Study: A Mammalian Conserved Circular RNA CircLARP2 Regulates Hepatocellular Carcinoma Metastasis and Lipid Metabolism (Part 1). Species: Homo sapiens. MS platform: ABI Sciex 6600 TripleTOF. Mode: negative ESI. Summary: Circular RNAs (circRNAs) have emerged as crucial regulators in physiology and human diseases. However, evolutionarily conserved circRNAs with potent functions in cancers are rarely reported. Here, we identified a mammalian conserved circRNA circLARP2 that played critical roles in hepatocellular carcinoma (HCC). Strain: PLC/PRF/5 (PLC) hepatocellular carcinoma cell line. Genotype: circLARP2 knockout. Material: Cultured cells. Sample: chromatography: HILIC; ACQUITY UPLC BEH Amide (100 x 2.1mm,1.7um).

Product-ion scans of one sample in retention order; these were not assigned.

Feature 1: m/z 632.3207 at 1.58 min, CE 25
112.9849 : 100
146.3008 : 18
213.9188 : 66

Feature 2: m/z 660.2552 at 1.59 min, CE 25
196.0387 : 24
304.9149 : 25
327.2346 : 42
354.7390 : 17
388.2605 : 21
430.2942 : 17
435.4063 : 16
524.2787 : 100

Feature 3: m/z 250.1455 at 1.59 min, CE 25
112.9848 : 3
113.9881 : 4
181.9168 : 3
204.9810 : 1
215.1617 : 3
250.1456 : 100

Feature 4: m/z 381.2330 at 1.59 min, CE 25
174.9555 : 4
247.1059 : 2
342.8423 : 2
344.9982 : 2
377.6987 : 2
381.2331 : 100

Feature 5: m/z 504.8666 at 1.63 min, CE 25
149.8123 : 11
163.0867 : 11
164.9267 : 33
174.9557 : 38
216.9450 : 22
232.9151 : 27
279.2343 : 82
280.2371 : 100
284.9314 : 20

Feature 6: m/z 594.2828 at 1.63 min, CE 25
174.9560 : 8
213.9591 : 29
294.2954 : 10
329.2498 : 100
526.2944 : 59

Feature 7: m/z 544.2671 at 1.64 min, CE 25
152.9956 : 69
167.0495 : 18
174.9564 : 25
239.8196 : 22
251.1975 : 15
278.9166 : 45
278.9821 : 18
279.2331 : 89
334.3026 : 18
408.8740 : 22
419.3387 : 22
476.2817 : 60
544.2667 : 100

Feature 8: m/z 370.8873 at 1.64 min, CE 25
113.2850 : 19
132.4603 : 19
158.6909 : 22
166.9237 : 100
174.9565 : 58
234.9129 : 38
271.5016 : 21

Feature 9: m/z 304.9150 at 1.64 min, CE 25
146.9608 : 17
174.9558 : 100
248.9246 : 1
276.9202 : 1
304.9152 : 4

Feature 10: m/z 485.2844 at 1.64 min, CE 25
105.1375 : 1
183.0267 : 1
280.9207 : 1
435.9329 : 1
459.0508 : 1
485.2846 : 100

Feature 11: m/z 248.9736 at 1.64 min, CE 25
112.9849 : 87
136.9315 : 1
152.9175 : 1
154.9740 : 2
180.9119 : 13
180.9235 : 8
180.9729 : 2
198.9225 : 1
248.9739 : 100

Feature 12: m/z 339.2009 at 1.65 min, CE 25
112.9855 : 2
126.8912 : 2
203.9357 : 2
215.1234 : 3
254.9257 : 2
288.8977 : 2
339.2014 : 100

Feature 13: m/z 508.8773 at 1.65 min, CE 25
152.9960 : 12
174.9557 : 32
193.1911 : 3
215.0247 : 5
227.0326 : 6
270.2121 : 3
281.2495 : 100
290.0405 : 2
292.6903 : 3
304.9149 : 64
332.9822 : 2
372.9013 : 2
449.3122 : 4

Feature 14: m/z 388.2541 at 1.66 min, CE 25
174.9555 : 4
187.9261 : 1
214.1349 : 2
388.2539 : 100

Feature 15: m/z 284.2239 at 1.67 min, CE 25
98.9562 : 3
148.9563 : 10
154.8991 : 4
184.0487 : 4
213.8402 : 8
213.8608 : 4
238.0151 : 44
240.2341 : 5
284.2240 : 100

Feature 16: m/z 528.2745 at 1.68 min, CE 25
83.9943 : 8
96.9306 : 9
110.1495 : 8
140.0110 : 9
196.0397 : 9
217.0323 : 18
242.0439 : 13
262.9360 : 10
278.9170 : 9
303.2339 : 100
329.2520 : 10
330.2546 : 9
331.2552 : 14
392.8940 : 8
398.0176 : 9
519.2440 : 9

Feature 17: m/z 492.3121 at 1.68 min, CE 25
174.9555 : 3
215.8550 : 6
224.0692 : 8
232.0053 : 3
267.2338 : 100
278.9153 : 4
288.9361 : 11
294.8855 : 4
492.3099 : 26

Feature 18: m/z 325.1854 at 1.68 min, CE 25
126.9039 : 8
146.9608 : 10
174.9560 : 17
189.0077 : 23
325.1843 : 100

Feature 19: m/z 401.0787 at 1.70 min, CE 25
92.0140 : 11
112.9847 : 73
120.9533 : 12
174.9552 : 16
180.9764 : 11
196.8881 : 14
214.0652 : 38
248.9054 : 20
264.8772 : 13
264.9403 : 12
313.0997 : 41
331.1095 : 100
333.0015 : 14
357.0894 : 77

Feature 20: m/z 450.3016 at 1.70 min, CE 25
78.9580 : 5
108.8901 : 2
215.8052 : 4
224.0698 : 22
253.2179 : 18
450.3018 : 100

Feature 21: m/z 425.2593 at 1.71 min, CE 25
132.8618 : 6
158.9780 : 12
164.9272 : 8
174.9556 : 36
203.2098 : 6
214.0795 : 11
214.0995 : 6
248.1112 : 5
288.9370 : 31
425.2596 : 100

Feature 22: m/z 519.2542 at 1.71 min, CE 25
129.0282 : 43
174.9552 : 100
362.0876 : 48
382.8733 : 46

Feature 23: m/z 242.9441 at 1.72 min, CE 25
146.9607 : 26
148.9559 : 2
174.9558 : 100

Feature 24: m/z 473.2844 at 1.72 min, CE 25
142.1594 : 1
216.8555 : 1
268.8851 : 1
275.1767 : 1
473.2843 : 100

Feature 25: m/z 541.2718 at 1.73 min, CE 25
174.9561 : 7
255.2337 : 62
256.2371 : 100
268.8858 : 5
390.4539 : 4
473.2101 : 6
473.2852 : 47
481.3140 : 60

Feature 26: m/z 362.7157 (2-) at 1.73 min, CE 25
118.9890 : 7
138.1292 : 7
158.9779 : 75
164.9274 : 43
201.0689 : 6
217.8928 : 9
217.9160 : 6
226.9659 : 41
248.9084 : 8
250.8996 : 8
294.8868 : 45
362.7156 : 100
545.9112 : 7

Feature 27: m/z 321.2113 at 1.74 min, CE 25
96.9591 : 3
104.8829 : 1
107.0225 : 1
126.9039 : 1
146.9380 : 4
146.9609 : 8
174.9559 : 38
191.9459 : 7
196.0219 : 2
272.1243 : 2
302.9374 : 2
321.2115 : 100

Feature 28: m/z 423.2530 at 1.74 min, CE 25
112.8500 : 4
125.8726 : 6
158.8427 : 5
167.0114 : 10
174.9565 : 6
218.9485 : 6
218.9834 : 23
255.2336 : 100
335.0544 : 6
423.2583 : 21

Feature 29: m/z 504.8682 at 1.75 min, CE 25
148.9569 : 25
164.9271 : 100
174.9557 : 92
216.9439 : 37
232.9153 : 96
280.2381 : 35
300.8426 : 35
419.9806 : 28
469.6600 : 24

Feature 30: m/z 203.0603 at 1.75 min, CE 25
114.9378 : 9
116.0497 : 2
116.0944 : 1
118.9658 : 10
135.0306 : 2
140.1465 : 1
146.9600 : 2
156.9991 : 8
158.9973 : 3
161.0128 : 100
184.9500 : 2
201.0437 : 2
203.0608 : 22

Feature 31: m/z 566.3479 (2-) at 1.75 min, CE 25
97.2553 : 4
142.3660 : 6
174.9550 : 7
177.0691 : 6
190.7556 : 5
213.5971 : 11
213.6202 : 9
272.1305 : 5
278.9146 : 7
281.2496 : 100
291.4511 : 6
294.8842 : 9
301.9017 : 8
304.9137 : 10
453.0439 : 5
506.3274 : 65
590.7516 : 5
810.0648 : 6

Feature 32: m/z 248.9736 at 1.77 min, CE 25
112.9849 : 71
136.9093 : 1
136.9322 : 1
154.9734 : 2
180.9120 : 12
180.9233 : 6
180.9728 : 2
198.9214 : 1
248.9740 : 100

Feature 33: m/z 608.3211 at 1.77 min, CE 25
112.9848 : 100
145.0502 : 11
211.0467 : 10
371.6959 : 8
424.6757 : 9
517.2084 : 8
538.2524 : 9

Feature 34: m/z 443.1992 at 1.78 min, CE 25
102.9560 : 100
112.9851 : 33
302.7776 : 30
306.9205 : 34
316.8626 : 36

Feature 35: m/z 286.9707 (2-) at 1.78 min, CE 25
146.4797 : 7
150.9468 : 15
156.8949 : 18
214.7771 : 17
218.9825 : 100
258.5161 : 7
340.1663 : 7
389.0545 : 8

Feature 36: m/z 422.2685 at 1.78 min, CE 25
168.7961 : 4
196.0377 : 24
218.9829 : 7
290.2628 : 9
422.2693 : 100

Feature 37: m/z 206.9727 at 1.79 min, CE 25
118.9923 : 15
162.9826 : 100
206.9730 : 51

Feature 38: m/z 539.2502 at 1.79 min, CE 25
215.2577 : 26
224.1313 : 18
255.2336 : 23
278.9153 : 18
335.1573 : 18
493.2452 : 100

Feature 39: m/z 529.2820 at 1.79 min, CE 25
217.0665 : 100
270.2284 : 59
392.8923 : 79
514.6553 : 63

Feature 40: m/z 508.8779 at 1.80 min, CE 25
133.0268 : 3
163.1810 : 4
174.9560 : 45
215.0326 : 11
252.3164 : 4
256.2340 : 4
281.2500 : 11
304.9147 : 100
358.1724 : 4

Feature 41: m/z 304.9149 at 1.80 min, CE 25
146.9607 : 17
174.9559 : 100
213.8211 : 1
276.9218 : 2
304.9148 : 4

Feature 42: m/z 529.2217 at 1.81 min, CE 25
174.9549 : 51
214.6146 : 100
215.7513 : 39

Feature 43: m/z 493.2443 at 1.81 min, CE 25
116.0214 : 8
159.0961 : 15
174.9558 : 18
216.2226 : 17
224.1319 : 53
225.0496 : 95
268.2384 : 14
288.9381 : 43
294.8878 : 10
335.1565 : 68
349.1604 : 12
367.1321 : 10
465.2492 : 11
493.2444 : 100

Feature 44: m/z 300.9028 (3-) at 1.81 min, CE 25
136.9320 : 5
146.1181 : 3
164.3418 : 3
164.9270 : 100
174.9556 : 15
187.1886 : 4
217.0719 : 4
232.9167 : 11
255.2342 : 8
285.1346 : 4
379.3282 : 3
385.1508 : 3
388.7408 : 4

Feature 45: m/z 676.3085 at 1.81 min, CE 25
79.1425 : 4
112.9849 : 100
124.7648 : 4
180.9727 : 6
213.9118 : 8

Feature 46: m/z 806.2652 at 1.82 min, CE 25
155.0412 : 14
174.9559 : 100
227.8439 : 15
242.9438 : 49
358.7777 : 15

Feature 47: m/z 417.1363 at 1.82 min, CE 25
75.0737 : 2
102.9554 : 1
112.9845 : 2
174.9562 : 1
198.8078 : 1
212.9328 : 4
216.2487 : 3
280.9207 : 3
281.2491 : 5
302.9331 : 2
321.2543 : 1
373.1469 : 4
417.1365 : 100

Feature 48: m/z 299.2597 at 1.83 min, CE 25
94.9240 : 2
135.8868 : 2
173.2231 : 2
255.8565 : 2
262.1669 : 2
271.0070 : 2
299.2601 : 100

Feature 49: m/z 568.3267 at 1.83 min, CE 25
136.0890 : 5
255.2334 : 100
281.2488 : 71
281.2774 : 7
282.2528 : 72
283.2561 : 68
296.8825 : 6
323.7584 : 7
508.3271 : 62

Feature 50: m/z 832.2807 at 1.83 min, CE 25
153.9853 : 9
174.9557 : 100
198.9091 : 10
226.9200 : 9
240.2279 : 9
242.9454 : 53
579.6051 : 14

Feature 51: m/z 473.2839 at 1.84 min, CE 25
174.9583 : 2
197.1366 : 1
234.9557 : 1
389.9160 : 1
438.8906 : 2
449.9501 : 2
473.2844 : 100
